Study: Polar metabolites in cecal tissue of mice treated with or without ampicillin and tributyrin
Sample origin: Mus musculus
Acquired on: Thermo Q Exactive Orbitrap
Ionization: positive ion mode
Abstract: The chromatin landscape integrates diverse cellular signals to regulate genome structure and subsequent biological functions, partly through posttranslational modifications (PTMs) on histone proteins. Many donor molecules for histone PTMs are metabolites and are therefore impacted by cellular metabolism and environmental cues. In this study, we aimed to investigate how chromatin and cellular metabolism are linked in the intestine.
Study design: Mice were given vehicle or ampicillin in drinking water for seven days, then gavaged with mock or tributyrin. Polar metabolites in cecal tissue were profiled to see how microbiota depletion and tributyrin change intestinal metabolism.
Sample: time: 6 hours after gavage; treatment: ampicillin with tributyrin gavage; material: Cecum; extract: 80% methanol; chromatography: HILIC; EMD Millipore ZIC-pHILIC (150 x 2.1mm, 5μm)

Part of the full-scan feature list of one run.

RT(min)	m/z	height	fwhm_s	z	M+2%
2.14	107.085	1.6e5	14	-	-
2.14	323.258	9.0e4	14	-	-
2.14	316.230	8.6e4	9	-	-
2.14	361.201	8.1e4	14	-	-
2.14	336.311	7.5e4	18	-	-
2.14	433.352	7.0e4	11	-	-
2.14	57.070	6.8e4	14	-	-
2.14	824.613	5.4e5	16	-	-
2.14	460.269	3.0e5	11	-	-
2.14	438.378	1.3e5	5	-	-
2.17	135.080	8.5e5	11	1	-
2.17	331.284	7.0e5	14	1	-
2.17	348.311	5.1e5	14	1	-
2.17	357.300	4.9e5	12	1	-
2.17	375.311	3.5e5	14	-	-
2.17	405.321	3.3e5	11	1	-
2.17	369.263	2.4e5	11	1	-
2.17	295.118	2.2e5	11	1	-
2.17	120.088	2.1e5	7	-	-
2.17	351.253	1.7e5	14	1	-
2.17	57.069	1.4e5	16	-	-
2.17	299.149	1.2e5	11	-	-
2.17	392.338	1.2e5	11	-	-
2.17	326.305	1.1e5	12	-	-
2.17	133.065	9.8e4	14	-	-
2.17	304.175	8.2e4	14	-	-
2.17	300.290	6.9e4	14	-	-
2.17	165.076	6.8e4	11	-	-
2.17	816.589	8.0e5	14	1	-
2.17	856.583	6.2e5	16	1	-
2.17	453.167	5.8e5	7	-	-
2.17	846.441	4.3e5	11	-	-
2.17	821.587	3.0e5	12	-	-
2.17	840.591	2.4e5	7	-	-
2.20	387.193	4.9e5	14	1	-
2.20	353.269	3.9e5	14	1	-
2.20	362.290	2.9e5	12	-	-
2.20	327.253	2.7e5	14	1	-
2.20	404.219	2.0e5	14	1	-
2.20	345.264	1.7e5	14	1	-
2.20	299.258	1.0e5	18	-	-
2.20	242.186	9.6e4	14	-	-
2.20	772.528	6.4e5	12	-	-
2.20	781.591	5.4e5	11	-	-
2.20	855.571	5.0e5	16	-	-
2.20	866.660	4.6e5	14	-	-
2.22	404.300	1.6e5	16	1	-
2.22	249.206	7.0e4	14	-	-
2.23	800.614	7.6e5	25	-	-
2.23	865.649	4.5e5	19	-	-
2.23	848.652	3.3e5	12	-	-
2.23	850.668	2.6e5	11	-	-
2.23	825.655	2.3e5	7	-	-
2.25	329.269	1.1e5	16	1	-
2.26	729.561	7.2e5	27	-	-
2.28	184.073	2.7e5	43	-	-
2.28	316.212	1.5e5	20	-	-
2.29	820.583	6.7e5	18	-	-
2.29	791.540	6.1e5	16	-	-
2.29	764.596	5.9e5	32	-	-
2.29	701.530	5.8e5	22	-	-
2.29	823.603	5.5e5	20	-	-
2.29	824.650	4.8e5	14	-	-
2.31	228.171	7.7e4	16	-	-
2.32	728.521	6.6e5	23	-	-
2.32	800.577	5.2e5	22	-	-
2.32	738.541	4.9e5	23	1	-
2.32	842.661	4.7e5	31	-	-
2.32	816.642	4.3e5	29	-	-
2.34	239.128	6.1e5	14	1	-
2.34	163.075	3.8e5	16	1	-
2.34	280.175	2.6e5	14	1	-
2.34	191.164	1.3e5	18	-	-
2.34	271.227	7.1e4	14	-	-
2.35	738.506	7.6e5	18	-	-
2.35	798.563	4.4e5	25	-	-
2.35	799.602	4.3e5	27	-	-
2.37	113.060	6.7e5	14	1	-
2.37	219.123	6.4e5	11	1	-
2.37	236.149	5.0e5	13	1	-
2.37	263.149	2.0e5	14	-	-
2.37	158.154	1.0e5	20	-	-
2.37	207.159	9.2e4	14	-	-
2.37	274.084	9.1e4	14	-	-
2.37	211.133	6.9e4	36	-	-
2.38	729.527	2.5e5	24	-	-
2.40	163.133	5.0e5	13	1	-
2.40	251.185	2.3e5	13	1	-
2.40	279.232	1.3e5	22	1	-
2.40	284.207	1.2e5	14	-	-
2.40	198.160	1.1e5	16	-	-
2.40	215.175	1.1e5	16	-	-
2.40	144.102	9.6e4	20	-	-
2.40	105.033	7.6e4	18	-	-
2.41	824.650	3.7e5	11	-	-
2.41	674.511	3.6e5	24	-	-
2.43	211.096	4.4e5	11	1	-
2.43	149.060	2.9e5	13	1	-
2.43	184.144	1.8e5	13	-	-
2.43	191.128	1.1e5	13	-	-
2.43	324.165	9.2e4	13	-	-
2.43	171.102	9.2e4	29	-	-
2.43	211.169	9.0e4	18	-	-
2.43	197.117	8.2e4	18	-	-
2.43	242.211	7.0e4	14	-	-
2.44	730.571	7.1e5	32	1	-
2.44	678.505	5.6e5	9	-	-
2.44	608.385	4.2e5	9	-	-
2.44	714.506	3.9e5	25	-	-
2.44	824.578	3.3e5	15	-	-
2.46	214.180	5.1e5	14	1	-
2.46	123.080	4.9e5	18	1	-
2.46	220.133	4.1e5	11	1	-
2.46	295.227	3.2e5	27	1	-
2.46	330.264	3.2e5	13	1	-
2.46	201.160	2.3e5	13	-	-
2.46	232.191	2.3e5	13	1	-
2.46	280.139	2.1e5	11	-	-
2.46	181.122	1.7e5	14	-	-
2.46	263.113	1.6e5	11	-	-
2.46	179.128	1.4e5	9	-	-
2.46	121.101	1.4e5	18	-	-
2.46	381.111	1.3e5	13	-	-
2.46	87.044	1.1e5	14	-	-
2.46	267.159	1.1e5	18	-	-
2.46	285.170	1.1e5	14	-	-
2.46	270.191	1.0e5	20	-	-
2.46	195.138	1.0e5	16	-	-
2.46	239.164	9.8e4	20	-	-
2.46	229.143	9.5e4	20	-	-
2.46	215.128	9.4e4	18	-	-
2.46	277.216	9.3e4	25	-	-
2.46	199.133	8.3e4	18	-	-
2.46	262.165	8.0e4	14	-	-
2.46	292.175	7.8e4	24	-	-
2.46	269.175	7.1e4	36	-	-
2.46	173.117	7.0e4	22	-	-
2.46	298.186	6.8e4	13	-	-
2.47	628.537	7.8e5	18	1	-
2.47	720.551	7.3e5	22	-	-
2.47	625.518	7.1e5	15	-	-
2.47	752.522	4.7e5	7	-	-
2.49	97.065	3.0e5	18	-	-
2.49	200.164	2.8e5	16	1	-
2.49	115.075	2.7e5	20	-	-
2.49	235.169	2.5e5	13	1	-
2.49	246.152	2.2e5	9	1	18
2.49	183.102	2.1e5	15	-	-
2.49	101.060	2.0e5	20	-	-
2.49	290.160	2.0e5	11	1	-
2.49	278.160	1.9e5	13	-	-
2.49	180.102	1.9e5	11	-	-
2.49	141.091	1.8e5	22	-	-
2.49	155.107	1.7e5	27	-	-
2.49	169.086	1.7e5	16	-	-
2.49	171.149	1.4e5	20	-	-
2.49	187.144	1.3e5	15	-	-
2.49	99.044	1.3e5	18	-	-
2.49	336.202	1.3e5	13	-	-
2.49	154.134	1.2e5	13	-	-
2.49	137.096	1.1e5	18	-	-
2.49	218.139	1.1e5	16	-	-
2.49	165.091	1.1e5	25	-	-
2.49	227.128	9.9e4	20	-	-
2.49	194.118	9.1e4	15	-	-
2.49	111.080	8.4e4	32	-	-
2.49	297.242	8.2e4	36	-	-
2.49	139.075	7.4e4	27	-	-
2.49	324.202	7.3e4	16	-	-
2.49	153.091	7.1e4	27	-	-
2.49	125.096	6.9e4	45	-	-
2.49	226.165	6.9e4	11	-	-
2.49	213.149	6.9e4	27	-	-
2.50	564.358	8.2e5	16	-	-
2.50	774.564	5.9e5	18	-	-
2.50	717.559	4.5e5	25	-	-
2.50	714.542	3.4e5	16	-	-
2.50	772.550	2.2e5	18	-	-
2.52	258.116	4.4e5	9	1	-
2.52	206.081	4.1e5	11	1	-
2.52	254.160	2.3e5	15	-	-
2.52	138.055	1.9e5	11	-	-
2.52	117.091	1.8e5	13	-	-
2.52	268.175	1.5e5	15	-	-
2.52	253.144	1.3e5	13	-	-
2.52	122.096	1.3e5	13	-	-
2.52	237.133	1.1e5	16	-	-
2.52	59.049	9.5e4	23	-	-
2.52	367.284	8.9e4	15	-	-
2.52	99.080	8.9e4	25	-	-
2.52	217.155	8.3e4	13	-	-
2.52	201.112	8.3e4	15	-	-
2.53	603.534	7.6e5	22	1	-
2.53	826.594	4.4e5	20	1	-
2.53	680.448	4.4e5	13	-	-
2.53	605.549	3.5e5	34	-	-
2.53	859.531	3.2e5	13	-	-
2.53	597.487	3.0e5	11	-	-
2.55	165.112	4.1e5	11	-	-
2.55	216.196	3.6e5	11	1	-
2.55	135.102	2.7e5	15	-	-
2.55	210.170	2.1e5	11	-	-
2.55	255.159	1.9e5	20	1	-
2.55	164.074	1.6e5	11	-	-
2.55	131.070	1.5e5	11	-	-
2.55	193.107	1.4e5	18	-	-
2.55	290.142	1.4e5	9	-	-
2.55	182.139	1.1e5	11	-	-
2.55	186.149	9.0e4	22	-	-
2.55	223.154	8.1e4	18	-	-
2.55	103.075	6.9e4	13	-	-
2.56	789.547	7.1e5	20	-	-
2.56	601.519	6.5e5	18	-	-
2.56	852.559	6.2e5	18	1	-
2.56	651.535	3.8e5	16	-	-
2.56	861.545	2.6e5	9	-	-
2.56	855.574	2.4e5	11	-	-
2.56	841.577	2.3e5	20	-	-
2.56	694.465	1.7e5	11	-	-
2.58	210.134	4.2e5	11	-	-
2.58	432.280	4.1e5	13	1	-
2.58	107.070	3.8e5	13	-	-
2.58	203.139	2.5e5	13	-	-
2.58	272.186	1.8e5	11	-	-
2.58	140.118	1.3e5	11	-	-
2.58	335.222	1.2e5	22	1	-
2.58	300.163	1.1e5	13	-	-
2.58	271.060	9.2e4	11	-	-
2.58	187.097	9.1e4	16	-	-
2.58	252.144	8.4e4	29	-	-
2.58	182.058	7.9e4	11	-	-
2.58	360.061	7.3e4	11	-	-
2.58	317.211	7.0e4	18	-	-
2.59	809.649	7.0e5	18	-	-
2.59	577.519	6.9e5	22	1	-
2.59	636.423	6.9e5	18	1	-
2.59	676.454	6.4e5	16	1	-
2.59	835.534	4.7e5	16	-	-
2.59	690.470	3.4e5	15	-	-
2.59	863.562	2.5e5	11	-	-
2.59	633.292	2.2e5	15	-	-
2.59	573.487	2.1e5	7	-	-
2.59	549.487	1.9e5	11	-	-
2.59	702.470	1.8e5	9	-	-
2.59	817.649	1.3e5	9	-	-
2.61	388.254	6.7e5	11	1	-
2.61	223.108	9.7e4	11	-	-
2.61	369.384	8.2e4	15	-	-
2.61	128.107	8.1e4	16	-	-
2.62	840.574	5.9e5	18	-	-
2.62	674.438	4.6e5	16	1	-
2.62	664.454	3.9e5	15	-	-
2.62	815.690	3.5e5	20	-	-
2.62	662.439	3.3e5	18	-	-
2.62	546.417	3.2e5	7	-	-
2.62	602.522	3.1e5	16	-	-
2.62	707.592	3.0e5	18	-	-
2.62	566.382	2.8e5	14	-	-
2.62	654.433	2.4e5	15	-	-
2.62	517.389	2.3e5	7	-	-
2.62	590.381	1.3e5	11	-	-
2.64	260.132	5.8e5	13	1	-
2.64	172.133	5.0e5	20	1	-
2.64	353.232	4.1e5	22	1	-
2.64	274.274	2.5e5	16	1	-
2.64	253.165	1.0e5	11	-	-
2.64	350.198	8.5e4	7	-	-
2.64	269.211	7.6e4	13	-	-
2.65	518.386	7.5e5	11	1	-
2.65	762.528	3.0e5	7	1	-
2.65	648.423	2.8e5	16	-	-
2.68	344.228	8.1e5	13	1	-
2.68	234.134	2.6e5	11	-	-
2.68	253.155	2.2e5	23	-	-
2.68	158.118	1.3e5	16	-	-
2.68	235.118	1.3e5	14	-	-
2.68	379.169	1.0e5	11	-	-
2.68	276.196	9.4e4	24	-	-
2.68	327.201	8.0e4	9	-	-
2.68	286.186	7.1e4	11	-	-
2.68	622.408	8.2e5	16	1	-
2.68	733.611	4.0e5	29	-	-
2.68	577.373	2.2e5	11	-	-
2.71	283.175	6.0e5	11	1	-
2.71	219.113	5.7e5	11	1	-
2.71	290.269	3.8e5	14	1	-
2.71	276.139	3.6e5	9	-	-
2.71	209.138	2.8e5	9	-	-
2.71	189.123	1.4e5	11	-	-
2.71	202.086	1.3e5	11	-	-
2.71	194.085	1.2e5	22	-	-
2.71	99.055	8.0e4	25	-	-
2.71	286.147	7.7e4	11	-	-
2.71	482.420	3.3e5	14	-	-
2.71	548.334	1.1e5	7	-	-
2.74	88.076	7.5e5	25	-	-
2.74	185.129	5.0e5	14	1	-
2.74	186.112	4.0e5	9	-	-
2.74	313.237	3.5e5	11	1	-
2.74	199.108	2.9e5	7	-	-
2.74	337.237	2.2e5	9	1	-
2.74	74.060	1.7e5	51	-	-
2.74	89.059	1.7e5	18	-	-
2.74	370.259	1.4e5	20	-	-
2.74	163.039	1.1e5	7	-	-
2.74	167.107	9.7e4	29	-	-
2.74	233.149	8.7e4	11	-	-
2.74	258.279	7.7e4	13	-	-
2.74	127.075	6.9e4	27	-	-
2.74	466.389	4.5e5	11	-	-
2.74	717.589	4.3e5	27	-	-
2.74	638.437	2.2e5	13	-	-
2.77	100.076	7.3e5	32	1	-
2.77	148.097	4.1e5	7	-	-
2.77	132.102	3.3e5	11	-	-
2.77	222.076	3.2e5	7	-	-
2.77	397.179	3.2e5	9	-	-
2.77	300.290	2.8e5	9	-	-
2.77	175.087	2.0e5	7	-	-
2.77	145.086	1.8e5	7	-	-
2.77	234.149	1.7e5	9	-	-
2.77	143.082	1.7e5	16	-	-
2.77	246.243	1.5e5	11	-	-
2.77	144.982	1.4e5	23	-	-
2.77	175.097	1.3e5	9	-	-
2.77	372.274	1.3e5	7	-	-
2.77	296.170	1.3e5	13	-	-
2.77	189.112	1.1e5	5	-	-
2.77	311.222	8.5e4	29	-	-
2.77	207.123	8.3e4	9	-	-
2.77	304.158	8.3e4	7	-	-
2.77	83.049	7.9e4	18	-	-
2.77	117.102	7.7e4	13	-	-
2.77	118.122	7.6e4	16	-	-
2.77	242.160	7.5e4	7	-	-
2.77	185.117	7.4e4	29	-	-
2.77	340.197	6.8e4	11	-	-
2.77	480.404	7.7e5	14	-	-
2.77	476.373	6.4e5	9	-	-
2.77	606.449	5.7e5	9	-	-
2.77	442.389	5.3e5	9	-	-
2.77	538.351	5.0e5	13	-	-
2.77	464.373	2.9e5	7	-	-
2.77	468.405	2.9e5	11	-	-
2.77	550.347	1.5e5	11	-	-
2.79	196.097	5.3e5	9	-	-
2.79	238.165	4.2e5	7	-	-
2.79	173.128	3.1e5	9	-	-
2.79	238.253	2.9e5	27	-	-
2.79	122.027	2.6e5	11	-	-
2.79	230.248	2.4e5	9	-	-
2.79	264.269	2.3e5	14	-	-
2.79	204.105	2.3e5	7	-	-
2.79	139.112	2.0e5	11	-	-
2.79	266.284	1.8e5	27	-	-
2.79	374.238	1.4e5	9	-	-
2.79	262.238	1.4e5	7	-	-
2.79	174.149	1.3e5	7	-	-
2.79	418.265	1.0e5	9	-	-
2.79	116.107	1.0e5	9	-	-
2.79	383.128	7.6e4	9	-	-
2.79	64.016	7.3e4	7	-	-
2.80	578.418	6.5e5	12	-	-
2.80	440.373	5.7e5	9	-	-
2.80	474.358	5.4e5	7	1	-
2.80	580.361	2.9e5	7	-	-
2.80	439.186	1.6e5	7	-	-
2.82	177.112	5.8e5	9	1	-
2.82	414.358	3.0e5	11	1	-
2.82	275.143	9.6e4	11	-	-
2.83	570.357	7.4e5	9	-	-
2.83	572.370	6.9e5	11	-	-
2.83	464.282	2.6e5	7	-	-
2.85	396.311	5.8e5	9	1	-
2.85	107.070	4.6e5	7	-	-
2.85	386.326	4.2e5	7	1	-
2.85	200.145	3.5e5	9	-	-
2.85	72.971	3.3e5	9	-	-
2.85	422.326	3.0e5	9	1	-
2.85	368.280	2.9e5	7	-	-
2.85	358.295	1.7e5	7	-	-
2.85	343.295	1.5e5	7	-	-
2.85	172.097	1.2e5	33	-	-
2.85	412.342	1.1e5	7	-	-
2.85	85.027	1.0e5	11	-	-
2.85	126.022	9.4e4	7	-	-
2.85	163.090	9.4e4	9	-	-
2.85	85.028	9.3e4	12	-	-
2.85	245.186	9.0e4	7	-	-
2.85	313.186	8.8e4	7	-	-
2.85	331.205	8.3e4	11	-	-
2.85	293.161	7.4e4	7	-	-
2.85	199.149	7.3e4	7	-	-
2.85	293.153	7.3e4	9	-	-
2.86	508.340	8.3e5	9	-	-
2.86	440.337	6.2e5	7	-	-
2.86	666.433	6.1e5	9	-	-
2.86	462.267	5.8e5	9	-	-
2.86	462.297	5.5e5	9	-	-
2.86	471.281	4.8e5	11	-	-
